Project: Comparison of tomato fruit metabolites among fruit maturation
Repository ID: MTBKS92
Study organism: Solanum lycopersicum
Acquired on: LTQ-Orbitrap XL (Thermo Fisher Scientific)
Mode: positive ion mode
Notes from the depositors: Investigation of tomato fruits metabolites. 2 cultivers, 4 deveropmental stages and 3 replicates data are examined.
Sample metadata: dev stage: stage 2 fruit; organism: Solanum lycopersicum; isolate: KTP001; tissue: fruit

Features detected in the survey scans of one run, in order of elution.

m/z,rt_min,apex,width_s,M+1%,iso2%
578.202,40.87,3.3e4,15,-,-
578.124,40.97,4.4e4,24,-,-
199.332,41.00,6.5e4,54,-,-
102.128,41.00,4.8e4,70,-,-
327.179,41.03,6.5e4,9,-,-
362.217,41.03,5.0e4,156,-,-
578.387,41.03,3.7e4,30,-,-
578.232,41.12,4.4e4,11,-,-
578.186,41.12,3.4e4,19,-,-
201.008,41.16,4.0e4,162,-,-
103.095,41.19,9.6e4,1407,-,-
327.173,41.19,3.6e4,17,-,-
327.168,41.22,4.1e4,19,-,-
578.444,41.25,3.4e4,9,-,-
235.184,41.41,5.9e4,11,-,-
327.161,41.41,5.1e4,17,-,-
578.497,41.50,3.6e4,9,-,-
327.152,41.56,5.9e4,9,-,-
199.332,41.66,6.8e4,45,-,-
476.277,41.66,3.9e4,11,-,-
578.207,41.66,3.5e4,8,-,-
235.176,41.75,6.0e4,15,-,-
327.150,41.75,4.8e4,15,-,-
110.020,41.75,4.2e4,28,-,-
578.422,41.75,3.5e4,37,-,-
301.165,41.75,3.2e4,58,-,-
130.008,41.78,4.2e4,66,-,-
327.131,41.85,4.5e4,13,-,-
578.519,41.85,3.2e4,8,-,-
578.317,41.88,3.6e4,22,-,-
578.240,41.88,3.6e4,11,-,-
578.297,41.91,3.5e4,28,-,-
578.228,41.91,3.4e4,37,73,-
578.176,41.91,3.4e4,15,-,-
327.140,41.94,4.1e4,30,-,-
327.144,41.97,5.9e4,13,-,-
578.479,41.97,3.7e4,15,-,-
332.316,42.03,3.3e4,11,-,-
327.136,42.09,3.6e4,11,-,-
578.084,42.09,3.5e4,7,-,-
199.329,42.22,6.5e4,43,-,-
578.351,42.22,4.1e4,15,-,-
578.127,42.28,3.8e4,19,-,-
578.221,42.28,3.2e4,24,-,-
327.133,42.31,5.9e4,7,-,-
199.331,42.34,6.6e4,24,-,-
578.209,42.37,3.9e4,17,-,-
307.991,42.37,3.7e4,9,-,-
273.170,42.37,3.5e4,98,-,-
578.177,42.37,3.4e4,28,-,-
130.526,42.40,3.3e4,19,-,-
578.131,42.47,3.6e4,9,-,-
616.177,42.53,1.2e5,34,-,-
578.200,42.56,4.8e4,11,-,-
518.324,42.59,8.4e4,13,-,-
617.180,42.62,5.0e4,26,-,-
223.064,42.65,6.1e4,19,-,-
199.329,42.75,5.5e4,11,-,-
578.275,42.75,3.6e4,17,-,-
278.248,42.78,5.1e4,19,-,-
235.184,42.84,9.1e4,35,-,-
235.176,42.84,8.4e4,7,-,-
199.330,42.84,5.9e4,9,-,-
235.186,42.84,5.6e4,11,-,-
110.060,42.84,4.0e4,19,-,-
152.071,42.84,3.8e4,15,-,-
118.086,42.84,3.4e4,43,-,-
578.139,42.87,3.9e4,22,-,-
578.081,42.93,3.6e4,13,-,-
578.016,42.96,3.5e4,30,-,-
578.068,42.96,3.3e4,17,-,-
327.127,43.03,5.2e4,28,-,-
235.175,43.06,5.4e4,49,-,-
327.137,43.06,4.5e4,19,-,-
378.044,43.06,3.3e4,34,-,-
199.334,43.21,6.3e4,11,-,-
578.383,43.21,4.0e4,17,-,-
327.156,43.21,4.0e4,17,-,-
327.149,43.24,5.2e4,13,-,-
278.248,43.24,4.7e4,17,-,-
578.406,43.24,4.4e4,15,-,-
302.305,43.28,7.5e4,17,19,-
327.145,43.34,5.3e4,21,-,-
578.528,43.34,4.5e4,13,-,-
578.453,43.37,3.3e4,13,-,-
327.140,43.40,5.6e4,11,-,-
578.564,43.40,3.8e4,15,-,-
199.331,43.43,6.4e4,19,-,-
235.175,43.50,4.7e4,43,-,-
578.140,43.62,3.7e4,9,-,-
283.154,43.62,3.6e4,167,-,-
578.189,43.65,3.4e4,32,-,-
578.217,43.68,3.2e4,13,-,-
578.128,43.75,3.6e4,11,-,-
578.228,43.75,3.5e4,19,-,-
578.162,43.78,3.6e4,17,-,-
199.331,43.84,6.1e4,23,-,-
327.133,43.84,5.6e4,7,-,-
578.148,43.84,4.4e4,17,-,-
282.222,43.84,3.5e4,21,-,-
578.002,44.03,3.6e4,26,-,-
236.178,44.09,4.3e4,23,-,-
327.148,44.09,3.9e4,23,-,-
578.180,44.09,3.4e4,21,-,-
578.067,44.12,3.3e4,26,-,-
327.163,44.22,4.3e4,15,-,-
235.187,44.22,4.0e4,28,-,-
327.180,44.25,3.5e4,8,-,-
478.293,44.28,8.6e4,13,32,-
200.201,44.28,4.0e4,17,-,-
304.300,44.28,3.3e4,21,-,-
294.243,44.31,4.2e4,15,-,-
578.236,44.31,3.2e4,32,-,-
280.263,44.34,1.0e5,19,20,-
199.331,44.34,6.6e4,30,-,-
111.020,44.34,3.4e4,9,-,-
235.184,44.38,6.4e4,39,-,-
378.044,44.38,3.4e4,51,-,-
307.991,44.41,3.2e4,11,-,-
578.369,44.44,3.2e4,11,-,-
578.325,44.47,3.5e4,52,-,-
327.132,44.53,4.8e4,22,-,-
235.174,44.65,4.1e4,30,-,-
578.402,44.65,3.3e4,28,-,-
327.138,44.72,6.0e4,17,-,-
235.176,44.75,5.8e4,69,-,-
199.331,44.78,6.0e4,35,-,-
327.145,44.78,3.8e4,19,-,-
227.128,44.81,5.8e4,711,-,-
327.118,44.87,4.7e4,11,-,-
578.227,44.87,3.5e4,20,-,-
327.123,44.90,4.8e4,19,-,-
327.126,44.96,4.3e4,7,-,-
235.184,45.03,1.2e5,13,-,-
102.093,45.03,5.1e4,9,-,-
376.047,45.03,4.1e4,19,-,-
578.400,45.06,3.5e4,19,-,-
199.326,45.09,4.3e4,15,-,-
294.243,45.12,3.7e4,21,-,-
478.293,45.12,3.5e4,9,-,-
235.169,45.15,3.5e4,92,-,-
199.329,45.18,6.6e4,34,-,-
578.337,45.18,4.3e4,6,-,-
578.217,45.22,3.7e4,15,91,-
578.092,45.22,3.3e4,21,-,-
578.300,45.25,3.2e4,30,-,-
327.134,45.28,4.6e4,15,-,-
520.340,45.34,9.9e4,15,27,-
132.004,45.40,8.2e4,1343,-,-
235.176,45.43,6.8e4,9,-,-
818.413,45.43,3.4e4,26,-,-
578.169,45.43,3.2e4,41,-,-
327.137,45.56,4.5e4,17,-,-
578.324,45.59,3.7e4,15,-,-
578.356,45.62,4.3e4,26,-,-
235.191,45.62,3.4e4,21,-,-
199.331,45.65,6.9e4,26,-,-
235.186,45.68,5.8e4,60,-,-
171.102,45.72,4.4e4,320,-,-
578.438,45.75,3.3e4,28,-,-
235.189,45.78,4.2e4,39,-,-
199.328,45.81,7.1e4,34,-,-
327.141,45.81,6.7e4,24,-,-
578.203,45.81,4.7e4,11,-,-
578.193,45.81,3.6e4,32,-,-
327.131,45.87,5.1e4,30,-,-
280.263,45.97,2.3e5,24,22,-
327.135,45.97,4.4e4,11,-,-
578.278,45.97,3.2e4,30,-,-
327.123,46.00,5.3e4,13,-,-
578.293,46.00,4.3e4,15,-,-
578.388,46.03,3.2e4,17,-,-
578.449,46.12,3.6e4,13,-,-
378.044,46.12,3.2e4,17,-,-
350.305,46.18,3.8e4,15,32,-
235.184,46.25,8.1e4,60,-,-
520.340,46.25,7.1e4,15,17,-
327.161,46.25,4.7e4,7,-,-
578.236,46.28,3.2e4,28,-,-
433.258,46.34,1.5e5,30,26,-
578.125,46.37,5.5e4,9,-,-
297.242,46.37,3.8e4,53,-,-
251.201,46.37,3.8e4,26,-,-
327.152,46.40,3.6e4,15,-,-
206.081,46.40,3.2e4,28,-,-
199.325,46.50,6.4e4,11,-,-
578.318,46.50,3.3e4,36,-,-
280.263,46.56,5.2e4,19,-,-
450.285,46.56,4.8e4,28,34,-
199.326,46.59,6.0e4,15,-,-
578.254,46.59,4.1e4,27,70,-
218.081,46.62,3.4e4,55,-,-
235.176,46.65,7.9e4,30,-,-
578.568,46.65,4.2e4,6,-,-
327.137,46.72,5.0e4,27,-,-
327.124,46.81,4.3e4,15,-,-
818.914,46.81,3.9e4,26,-,-
454.293,46.91,3.8e4,13,-,-
226.217,47.00,1.3e5,17,18,-
199.320,47.07,6.1e4,9,-,-
